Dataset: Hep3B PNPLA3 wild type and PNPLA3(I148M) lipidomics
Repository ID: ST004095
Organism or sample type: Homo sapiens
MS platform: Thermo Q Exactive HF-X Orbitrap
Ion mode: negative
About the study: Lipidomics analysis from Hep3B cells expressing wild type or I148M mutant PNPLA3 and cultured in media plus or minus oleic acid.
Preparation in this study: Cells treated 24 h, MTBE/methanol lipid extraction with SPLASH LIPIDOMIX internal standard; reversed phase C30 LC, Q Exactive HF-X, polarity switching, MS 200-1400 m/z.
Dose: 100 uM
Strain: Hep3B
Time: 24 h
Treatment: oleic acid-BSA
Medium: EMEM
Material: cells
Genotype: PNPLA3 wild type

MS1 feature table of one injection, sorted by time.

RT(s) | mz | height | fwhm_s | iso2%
870 | 989.5843 | 9.3e4 | 8 | -
870 | 1007.8959 | 7.8e4 | 8 | -
871 | 880.5300 | 3.7e5 | 10 | -
871 | 776.5532 | 1.9e5 | 15 | -
871 | 1336.8574 | 1.8e5 | 6 | -
871 | 612.5590 | 1.4e5 | 7 | -
871 | 1335.8537 | 1.3e5 | 5 | -
871 | 819.5941 | 1.2e5 | 19 | -
871 | 850.6012 | 1.0e5 | 10 | -
871 | 302.8281 | 8.8e4 | 8 | -
871 | 1608.1905 | 8.3e4 | 5 | -
872 | 762.5903 | 2.3e5 | 4 | -
872 | 694.5997 | 2.1e5 | 8 | -
872 | 1449.8432 | 2.0e5 | 7 | -
872 | 811.5821 | 1.4e5 | 33 | -
872 | 1688.2021 | 6.7e4 | 6 | -
873 | 888.5729 | 2.7e5 | 8 | -
873 | 1148.7676 | 2.4e5 | 6 | -
873 | 1095.8522 | 2.0e5 | 18 | -
873 | 1262.7593 | 1.7e5 | 5 | -
873 | 834.5375 | 5.9e4 | 11 | -
873 | 824.5815 | 5.6e4 | 13 | -
873 | 767.5436 | 5.5e4 | 12 | -
874 | 946.5867 | 9.4e4 | 12 | -
874 | 803.5633 | 6.2e4 | 21 | -
874 | 208.4077 | 3.8e4 | 6 | -
875 | 870.6218 | 8.4e4 | 14 | -
875 | 1037.5742 | 7.5e4 | 12 | -
875 | 248.9525 | 5.0e4 | 4 | -
875 | 925.6522 | 4.4e4 | 8 | -
876 | 1030.5535 | 1.1e5 | 18 | -
876 | 890.5888 | 1.0e5 | 13 | -
876 | 756.5772 | 1.0e5 | 5 | -
876 | 779.5638 | 7.3e4 | 18 | -
876 | 1104.5568 | 6.1e4 | 16 | -
876 | 914.5891 | 4.6e4 | 4 | -
876 | 985.6185 | 4.5e4 | 12 | -
876 | 1689.2055 | 3.8e4 | 7 | -
877 | 688.5891 | 1.4e5 | 8 | -
877 | 679.5516 | 7.3e4 | 12 | -
877 | 1014.5749 | 6.2e4 | 9 | -
877 | 869.6108 | 4.6e4 | 15 | -
877 | 1099.5442 | 4.4e4 | 18 | -
877 | 212.9987 | 3.9e4 | 32 | -
878 | 1036.5697 | 1.4e5 | 26 | -
878 | 611.5636 | 1.3e5 | 21 | -
878 | 833.0588 | 7.3e4 | 6 | -
878 | 674.4846 | 5.6e4 | 6 | -
878 | 1617.2478 | 4.1e4 | 5 | -
879 | 765.5639 | 8.7e4 | 7 | -
879 | 991.6337 | 5.9e4 | 14 | -
879 | 934.6547 | 5.8e4 | 12 | -
879 | 917.5766 | 5.1e4 | 13 | -
879 | 884.5655 | 4.5e4 | 14 | -
880 | 764.5590 | 1.1e5 | 8 | -
880 | 892.6066 | 7.4e4 | 13 | -
880 | 776.6019 | 6.7e4 | 6 | -
880 | 970.5881 | 6.7e4 | 17 | -
880 | 1098.5392 | 6.2e4 | 20 | -
880 | 770.6314 | 5.4e4 | 6 | -
880 | 894.6259 | 4.5e4 | 6 | -
880 | 842.6363 | 4.2e4 | 6 | -
880 | 792.5734 | 3.9e4 | 19 | -
881 | 864.5737 | 1.5e5 | 17 | -
881 | 708.6149 | 8.5e4 | 5 | -
881 | 1062.5843 | 6.9e4 | 14 | -
881 | 826.6400 | 2.3e5 | 8 | 14
881 | 1164.7623 | 1.6e5 | 7 | 27
881 | 862.5586 | 1.5e5 | 8 | -
881 | 650.5728 | 6.3e4 | 9 | -
881 | 828.5762 | 6.1e4 | 17 | -
881 | 853.6609 | 4.7e4 | 7 | -
882 | 897.6317 | 2.6e5 | 15 | 20
882 | 930.5460 | 6.0e4 | 8 | -
882 | 932.5604 | 4.4e4 | 15 | -
883 | 777.6346 | 1.8e5 | 35 | -
883 | 769.6220 | 1.3e5 | 17 | -
883 | 868.6070 | 8.3e4 | 17 | -
883 | 736.5743 | 7.9e4 | 5 | -
883 | 865.5775 | 5.5e4 | 28 | -
883 | 668.5839 | 4.3e4 | 7 | -
883 | 716.5233 | 3.8e4 | 26 | -
884 | 1423.8285 | 1.9e5 | 7 | 29
884 | 1397.8516 | 1.4e5 | 6 | 29
884 | 1309.8349 | 8.7e4 | 6 | -
884 | 786.5293 | 5.3e4 | 53 | -
884 | 718.5632 | 4.3e4 | 4 | -
885 | 1100.7079 | 6.7e4 | 9 | -
885 | 1322.3283 | 5.2e4 | 6 | 69
885 | 232.9310 | 4.6e4 | 14 | -
885 | 1407.8703 | 4.2e4 | 5 | -
886 | 882.6235 | 1.6e5 | 20 | -
886 | 1249.8136 | 6.6e4 | 7 | -
886 | 965.6196 | 5.5e4 | 17 | -
886 | 760.5138 | 4.9e4 | 32 | -
886 | 581.1378 | 4.0e4 | 18 | -
886 | 242.9944 | 3.7e4 | 26 | -
887 | 1168.7569 | 2.2e5 | 7 | -
887 | 624.5574 | 1.2e5 | 11 | -
887 | 692.5451 | 1.1e5 | 10 | -
887 | 770.6332 | 4.3e4 | 13 | -
888 | 612.5580 | 5.8e4 | 9 | -
888 | 1101.7118 | 4.7e4 | 9 | -
889 | 732.5550 | 1.9e5 | 8 | -
889 | 810.5290 | 6.6e4 | 28 | -
890 | 876.6245 | 1.2e5 | 9 | 28
890 | 693.5481 | 5.0e4 | 11 | -
890 | 680.5462 | 4.8e4 | 9 | -
890 | 401.0825 | 4.2e4 | 30 | -
890 | 1135.7200 | 3.9e4 | 17 | -
890 | 986.7154 | 7.0e4 | 11 | -
890 | 898.5802 | 5.0e4 | 57 | -
890 | 952.6230 | 4.6e4 | 10 | -
890 | 699.4963 | 4.6e4 | 57 | -
892 | 803.5916 | 4.2e4 | 4 | -
894 | 1219.8047 | 1.5e5 | 7 | 36
894 | 1173.8000 | 6.9e4 | 8 | -
894 | 1002.7106 | 3.9e4 | 6 | -
895 | 649.5137 | 1.1e5 | 32 | -
895 | 407.1686 | 8.3e4 | 18 | -
895 | 829.6028 | 8.0e4 | 15 | -
895 | 828.5864 | 6.8e4 | 13 | -
895 | 779.5659 | 6.3e4 | 29 | -
895 | 876.6888 | 6.2e4 | 14 | -
895 | 629.4429 | 5.4e4 | 14 | -
895 | 860.5896 | 4.6e4 | 17 | -
895 | 839.6170 | 4.5e4 | 14 | -
895 | 218.8775 | 4.5e4 | 21 | -
895 | 750.5864 | 4.0e4 | 6 | -
895 | 314.1121 | 3.9e4 | 30 | -
896 | 1132.7709 | 2.8e5 | 7 | 32
896 | 676.5888 | 2.2e5 | 6 | 11
896 | 1095.8534 | 2.0e5 | 10 | -
896 | 1314.7517 | 1.4e5 | 8 | 41
896 | 778.6363 | 8.9e4 | 31 | -
896 | 657.4749 | 8.4e4 | 16 | -
896 | 866.5892 | 8.1e4 | 13 | -
896 | 220.8771 | 7.6e4 | 21 | -
896 | 1382.7396 | 7.6e4 | 7 | 26
896 | 202.9284 | 5.9e4 | 35 | -
896 | 685.5061 | 5.0e4 | 12 | -
896 | 224.8799 | 4.9e4 | 16 | -
896 | 595.3254 | 4.9e4 | 23 | -
896 | 1262.7370 | 4.5e4 | 7 | -
896 | 1236.7385 | 4.1e4 | 4 | -
897 | 222.8779 | 1.1e5 | 19 | -
897 | 219.8782 | 7.5e4 | 19 | -
897 | 1170.7527 | 7.5e4 | 8 | -
897 | 1308.7357 | 4.9e4 | 6 | -
898 | 1038.6778 | 9.2e4 | 7 | -
898 | 202.9391 | 3.8e4 | 18 | -
899 | 742.6323 | 5.1e4 | 34 | -
899 | 752.5607 | 4.6e4 | 5 | -
900 | 875.6858 | 1.5e5 | 13 | -
900 | 782.5708 | 8.5e4 | 8 | -
900 | 1006.7041 | 5.6e4 | 16 | -
900 | 840.6576 | 2.0e5 | 7 | 15
900 | 872.6833 | 1.7e5 | 6 | -
900 | 774.5865 | 1.3e5 | 7 | 16
900 | 706.5993 | 7.6e4 | 8 | -
900 | 230.9313 | 4.0e4 | 25 | -
901 | 719.5867 | 7.1e4 | 24 | -
901 | 974.5326 | 5.4e4 | 8 | -
901 | 848.6301 | 4.5e4 | 14 | -
902 | 805.6432 | 1.4e5 | 20 | -
902 | 906.5457 | 1.2e5 | 8 | 19
902 | 873.6749 | 1.2e5 | 14 | -
902 | 783.6373 | 1.1e5 | 15 | -
902 | 300.0964 | 1.1e5 | 27 | -
902 | 979.6348 | 9.0e4 | 19 | -
902 | 866.6298 | 7.3e4 | 21 | -
902 | 900.5303 | 6.1e4 | 7 | -
902 | 1482.9024 | 5.8e4 | 5 | -
902 | 973.6164 | 4.1e4 | 19 | -
903 | 1381.8562 | 3.8e5 | 7 | 38
903 | 911.6483 | 2.9e5 | 18 | -
903 | 1449.8451 | 7.6e4 | 7 | -
903 | 1047.6218 | 3.9e4 | 15 | -
904 | 913.6550 | 4.7e4 | 16 | -
905 | 1161.7351 | 7.8e4 | 15 | -
905 | 751.5143 | 5.7e4 | 8 | -
906 | 794.6115 | 1.7e5 | 6 | -
906 | 870.5633 | 1.0e5 | 8 | 63
906 | 752.5190 | 4.8e4 | 4 | -
907 | 1194.7737 | 2.1e5 | 8 | 40
907 | 912.6511 | 1.3e5 | 19 | -
907 | 650.5729 | 1.3e5 | 6 | -
908 | 726.6255 | 3.2e5 | 5 | -
908 | 680.6201 | 8.1e4 | 5 | -
908 | 1347.8113 | 5.0e4 | 6 | -
908 | 890.5872 | 3.9e4 | 9 | -
909 | 784.5866 | 3.7e5 | 13 | 15
909 | 439.4154 | 2.6e5 | 11 | -
909 | 482.4658 | 2.5e5 | 11 | -
909 | 499.4353 | 1.6e5 | 13 | -
909 | 248.8857 | 9.6e4 | 13 | -
909 | 248.9480 | 8.8e4 | 11 | -
909 | 681.6186 | 8.3e4 | 10 | -
909 | 1142.7334 | 8.0e4 | 6 | -
909 | 513.4513 | 7.4e4 | 13 | -
909 | 297.2434 | 7.2e4 | 12 | -
909 | 524.5126 | 7.1e4 | 12 | -
909 | 311.2227 | 6.3e4 | 12 | -
909 | 739.5547 | 6.3e4 | 5 | -
909 | 455.4106 | 6.3e4 | 13 | -
909 | 692.5839 | 6.2e4 | 7 | -
909 | 1193.7889 | 5.9e4 | 6 | -
909 | 383.3529 | 5.1e4 | 13 | -
909 | 283.1914 | 4.4e4 | 12 | -
909 | 1236.7199 | 4.3e4 | 6 | -
909 | 498.1533 | 3.7e4 | 54 | -
910 | 481.3322 | 2.8e5 | 12 | -
910 | 1106.7545 | 1.7e5 | 6 | 35
910 | 1235.0431 | 1.0e5 | 5 | -
910 | 613.5053 | 9.9e4 | 5 | -
910 | 629.4917 | 9.8e4 | 6 | -
910 | 1288.7359 | 9.0e4 | 7 | 34
910 | 214.4300 | 8.1e4 | 21 | -
910 | 1289.0529 | 7.0e4 | 5 | -
910 | 255.2327 | 6.7e4 | 11 | -
910 | 527.3377 | 5.9e4 | 13 | -
910 | 745.5632 | 4.9e4 | 13 | -
910 | 658.5104 | 4.8e4 | 7 | -
910 | 479.4467 | 4.8e4 | 8 | -
910 | 215.1284 | 4.5e4 | 13 | -
910 | 1356.7233 | 4.1e4 | 4 | -
910 | 1260.0577 | 2.3e5 | 5 | 28
910 | 527.4667 | 1.9e5 | 13 | -
910 | 1204.7923 | 8.4e4 | 6 | -
910 | 483.4419 | 8.2e4 | 13 | -
910 | 715.5522 | 7.8e4 | 5 | -
910 | 204.9700 | 7.8e4 | 12 | -
910 | 267.0098 | 6.9e4 | 11 | -
910 | 852.5740 | 6.9e4 | 12 | -
910 | 306.9189 | 5.8e4 | 11 | -
910 | 210.8836 | 5.6e4 | 14 | -
910 | 677.5919 | 5.1e4 | 8 | -
910 | 367.9064 | 4.9e4 | 13 | -
910 | 664.5888 | 4.3e4 | 5 | -
910 | 257.1757 | 4.1e4 | 13 | -
910 | 536.8842 | 3.9e4 | 10 | -
911 | 232.9863 | 3.4e5 | 11 | -
911 | 509.4936 | 3.0e5 | 12 | -
911 | 709.6465 | 2.6e5 | 11 | -
911 | 228.9054 | 2.5e5 | 35 | -
911 | 523.5094 | 2.3e5 | 10 | -
911 | 304.9138 | 2.2e5 | 9 | -
911 | 537.5250 | 2.1e5 | 10 | -
911 | 236.1051 | 1.9e5 | 12 | -
911 | 682.5282 | 1.8e5 | 8 | -
911 | 294.9527 | 1.7e5 | 10 | -
911 | 212.9104 | 1.6e5 | 37 | -
911 | 277.1444 | 1.6e5 | 9 | -
911 | 395.3892 | 1.5e5 | 7 | -
911 | 397.3685 | 1.2e5 | 13 | -
911 | 565.5564 | 1.2e5 | 10 | -
911 | 440.8885 | 1.0e5 | 7 | -
911 | 332.9217 | 8.8e4 | 8 | -
911 | 297.1528 | 8.7e4 | 17 | -
911 | 283.2642 | 8.5e4 | 10 | -
911 | 400.9089 | 7.9e4 | 7 | -
911 | 582.5295 | 7.5e4 | 12 | -
911 | 313.2384 | 7.3e4 | 13 | -
911 | 493.4625 | 7.2e4 | 10 | -
911 | 242.1760 | 6.9e4 | 14 | -
911 | 334.9973 | 6.3e4 | 8 | -
911 | 269.2122 | 6.1e4 | 13 | -
911 | 281.2487 | 5.8e4 | 10 | -
911 | 465.4312 | 5.6e4 | 11 | -
911 | 285.2070 | 5.5e4 | 13 | -
911 | 579.5718 | 5.4e4 | 12 | -
911 | 348.9540 | 5.3e4 | 9 | -
911 | 483.4693 | 4.9e4 | 12 | -
911 | 285.2435 | 4.7e4 | 13 | -
911 | 396.8907 | 4.7e4 | 5 | -
911 | 369.3372 | 4.7e4 | 10 | -
911 | 243.1599 | 4.6e4 | 18 | -
911 | 243.1962 | 4.6e4 | 13 | -
911 | 521.4935 | 4.6e4 | 11 | -
911 | 1385.8551 | 4.4e4 | 10 | -
911 | 250.1088 | 4.3e4 | 14 | -
911 | 711.6540 | 4.2e4 | 6 | -
911 | 607.6032 | 3.8e4 | 7 | -
912 | 701.5840 | 2.6e5 | 12 | 13
912 | 226.9654 | 2.6e5 | 10 | 20
912 | 425.3999 | 1.9e5 | 10 | -
912 | 362.9411 | 1.9e5 | 8 | -
912 | 551.5410 | 1.2e5 | 12 | -
912 | 411.3843 | 1.2e5 | 13 | -
912 | 473.2823 | 1.1e5 | 15 | -
912 | 203.0596 | 1.1e5 | 104 | -
912 | 482.3358 | 1.0e5 | 12 | -
912 | 846.6694 | 9.7e4 | 19 | -
912 | 372.9013 | 9.3e4 | 10 | -
912 | 508.8757 | 8.3e4 | 8 | -
912 | 336.9415 | 8.1e4 | 9 | -
912 | 394.8920 | 8.0e4 | 8 | -
912 | 910.6537 | 7.8e4 | 44 | -
912 | 404.9291 | 7.4e4 | 9 | -
912 | 271.2279 | 7.3e4 | 13 | -
912 | 757.6472 | 6.9e4 | 11 | -
912 | 773.6412 | 6.9e4 | 7 | -
912 | 706.5992 | 6.9e4 | 8 | -
912 | 733.5240 | 6.6e4 | 7 | -
912 | 315.2538 | 6.3e4 | 12 | -
912 | 784.6429 | 5.5e4 | 22 | -
912 | 247.8195 | 5.1e4 | 13 | -
912 | 488.8934 | 4.9e4 | 10 | -
912 | 576.8635 | 4.9e4 | 11 | -
912 | 525.4704 | 4.7e4 | 13 | -
912 | 296.9505 | 4.6e4 | 5 | -
912 | 795.4120 | 4.5e4 | 6 | -
912 | 220.1464 | 4.4e4 | 11 | -
912 | 229.9054 | 4.3e4 | 5 | -
912 | 794.4124 | 4.3e4 | 5 | -
912 | 309.1709 | 4.0e4 | 13 | -
912 | 497.4579 | 3.9e4 | 17 | -
913 | 655.5077 | 3.2e5 | 7 | 42
913 | 446.9056 | 2.5e5 | 9 | -
913 | 906.6345 | 2.4e5 | 6 | -
913 | 311.1685 | 2.4e5 | 338 | -
913 | 264.9342 | 2.4e5 | 10 | -
913 | 452.9226 | 2.3e5 | 9 | -
913 | 708.5472 | 1.8e5 | 7 | -
913 | 325.1841 | 1.7e5 | 66 | -
913 | 368.9614 | 1.3e5 | 11 | -
913 | 288.9365 | 1.3e5 | 12 | -
913 | 221.1543 | 1.1e5 | 13 | -
913 | 666.5141 | 1.1e5 | 8 | -
913 | 300.9742 | 1.1e5 | 10 | -
913 | 754.5756 | 9.0e4 | 9 | -
913 | 239.0922 | 7.8e4 | 14 | -
913 | 214.4330 | 7.4e4 | 9 | -
913 | 797.4117 | 7.2e4 | 5 | -
913 | 462.8797 | 6.6e4 | 8 | -
913 | 398.9118 | 6.5e4 | 7 | -
913 | 1395.8716 | 6.3e4 | 6 | -
913 | 430.9293 | 6.2e4 | 10 | -
913 | 761.6049 | 6.0e4 | 10 | -
913 | 466.9000 | 5.3e4 | 7 | -
913 | 550.8638 | 5.0e4 | 8 | -
913 | 356.9237 | 5.0e4 | 6 | -
913 | 732.5551 | 4.9e4 | 9 | -
913 | 274.9767 | 4.9e4 | 13 | -
913 | 229.1442 | 4.8e4 | 13 | -
913 | 556.5010 | 4.7e4 | 13 | -
913 | 326.9045 | 4.6e4 | 6 | -
913 | 414.8894 | 4.6e4 | 7 | -
913 | 265.1479 | 4.2e4 | 21 | -
913 | 512.4765 | 4.2e4 | 13 | -
913 | 420.9056 | 4.1e4 | 7 | -
913 | 436.9488 | 4.0e4 | 10 | -
914 | 581.5266 | 2.4e5 | 13 | -
914 | 743.5951 | 1.8e5 | 10 | -
914 | 702.5450 | 1.7e5 | 8 | 20
914 | 514.8931 | 1.5e5 | 10 | -
914 | 864.5740 | 1.3e5 | 7 | -
914 | 710.6497 | 1.2e5 | 11 | -
914 | 1314.0626 | 1.1e5 | 7 | -
914 | 765.5693 | 1.1e5 | 6 | -
914 | 582.8800 | 9.6e4 | 9 | -
914 | 299.2590 | 8.2e4 | 11 | -
914 | 814.6423 | 7.8e4 | 8 | -
914 | 539.5047 | 7.1e4 | 13 | -
914 | 727.5995 | 6.8e4 | 12 | -
914 | 409.3110 | 6.8e4 | 11 | -
914 | 1340.0673 | 6.4e4 | 5 | -
914 | 462.3225 | 6.2e4 | 10 | -
914 | 402.9846 | 6.0e4 | 8 | -
914 | 849.6258 | 5.0e4 | 5 | -
914 | 482.8765 | 4.8e4 | 9 | -
914 | 974.6215 | 4.8e4 | 4 | -
914 | 268.9542 | 4.7e4 | 7 | -
914 | 827.5627 | 4.5e4 | 16 | -
914 | 457.3882 | 4.4e4 | 13 | -
914 | 650.8684 | 4.3e4 | 11 | -
915 | 520.9100 | 1.6e5 | 12 | -
915 | 748.6191 | 8.9e4 | 11 | -
915 | 583.5304 | 8.4e4 | 14 | -
915 | 588.8975 | 8.0e4 | 11 | -
915 | 468.8962 | 6.8e4 | 12 | -
915 | 485.4196 | 6.7e4 | 13 | -
915 | 1008.9011 | 6.2e4 | 12 | -
915 | 211.0971 | 6.1e4 | 14 | -
915 | 970.7203 | 5.9e4 | 4 | -
915 | 248.9763 | 5.2e4 | 6 | -
915 | 238.9315 | 5.2e4 | 11 | -
915 | 593.5878 | 5.1e4 | 10 | -
915 | 507.4780 | 4.7e4 | 11 | -
915 | 541.4832 | 4.7e4 | 13 | -
915 | 624.8688 | 4.1e4 | 4 | -
915 | 556.8811 | 4.0e4 | 14 | -
915 | 229.1804 | 3.9e4 | 12 | -
915 | 504.9361 | 3.8e4 | 6 | -
916 | 555.4986 | 1.1e5 | 13 | -
916 | 500.4384 | 6.9e4 | 14 | -
916 | 1084.7122 | 6.4e4 | 9 | -
916 | 821.6119 | 6.0e4 | 24 | -
916 | 932.5615 | 4.2e4 | 4 | -
917 | 596.5623 | 2.4e5 | 6 | -
